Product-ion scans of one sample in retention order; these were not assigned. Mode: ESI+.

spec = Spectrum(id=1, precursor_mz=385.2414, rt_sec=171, peak_mz=[120.0837,129.1003,175.1221,183.1516,184.1015,187.1054,215.1444,229.1568,230.1613,239.1531], h=[13,14,6,9,6,6,14,100,10,6])

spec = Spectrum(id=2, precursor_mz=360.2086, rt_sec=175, peak_mz=[116.0688,120.0791,141.0990,156.1031,157.0981,184.0714,201.1234,202.1227,229.1206,266.1527], h=[12,14,12,29,11,10,100,16,13,13])

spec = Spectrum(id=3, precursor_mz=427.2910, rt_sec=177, peak_mz=[116.0565,116.0698,120.0769,136.0741,184.0731,185.1656,197.1249,211.1433,215.1406,216.1351], h=[11,20,17,51,11,19,14,14,100,10])

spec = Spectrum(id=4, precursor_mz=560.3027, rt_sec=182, peak_mz=[126.0524,203.1022,204.1032,215.1344,229.1519,233.1640,237.0860,300.1562,334.1236,560.2947], h=[10,100,12,22,16,15,15,85,20,14])

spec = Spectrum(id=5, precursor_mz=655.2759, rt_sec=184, peak_mz=[120.0769,157.0662,202.0665,229.1531,230.0772,231.0801,332.1082,349.1530,377.1528,512.2395], h=[13,12,13,10,100,16,10,9,23,11])

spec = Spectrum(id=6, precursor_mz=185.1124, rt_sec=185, peak_mz=[103.0876,104.0606,113.9655,140.0526,141.0605,156.0784,167.0145,167.0621,168.0686,169.0731], h=[6,4,9,13,10,7,5,8,100,11])

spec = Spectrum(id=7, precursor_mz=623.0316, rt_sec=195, peak_mz=[331.9529,393.9681,413.9737,455.9871,475.9938,477.9906,540.0056,541.0111,558.0146,623.0310], h=[16,26,15,22,24,38,100,15,33,87])

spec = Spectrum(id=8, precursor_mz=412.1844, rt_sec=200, peak_mz=[120.0806,152.0553,155.0790,164.0591,234.1342,235.0992,235.1376,262.1282,280.1390,281.1380], h=[6,3,2,4,100,3,14,2,43,5])

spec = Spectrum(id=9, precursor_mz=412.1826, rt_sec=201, peak_mz=[116.0689,120.0797,152.0561,164.0572,211.1454,234.1330,235.1334,280.1385,281.0811,281.1469], h=[4,3,3,5,2,100,14,26,2,5])

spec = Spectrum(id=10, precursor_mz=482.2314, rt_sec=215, peak_mz=[120.0809,143.0408,198.1194,201.1112,209.0940,215.1391,226.1120,230.0826,231.0598,233.0778], h=[45,11,14,13,11,100,22,11,26,15])

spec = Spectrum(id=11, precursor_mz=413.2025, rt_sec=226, peak_mz=[116.0529,168.1747,169.0758,170.0796,184.0693,187.0732,192.0591,331.2159,411.2404,413.2072], h=[7,8,100,46,9,8,8,13,11,53])

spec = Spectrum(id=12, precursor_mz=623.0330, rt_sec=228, peak_mz=[331.9536,393.9689,413.9782,415.9702,455.9885,475.9936,477.9867,540.0052,558.0172,623.0325], h=[15,25,19,16,20,26,39,100,37,84])

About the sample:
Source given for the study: animalia
Mass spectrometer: maXis
Preparation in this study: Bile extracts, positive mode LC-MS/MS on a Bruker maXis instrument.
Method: positive mode LC-MS/MS, maXis
Material: bile
Title: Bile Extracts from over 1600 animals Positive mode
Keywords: Bile Acids, Animals, Bile Salts
Accession: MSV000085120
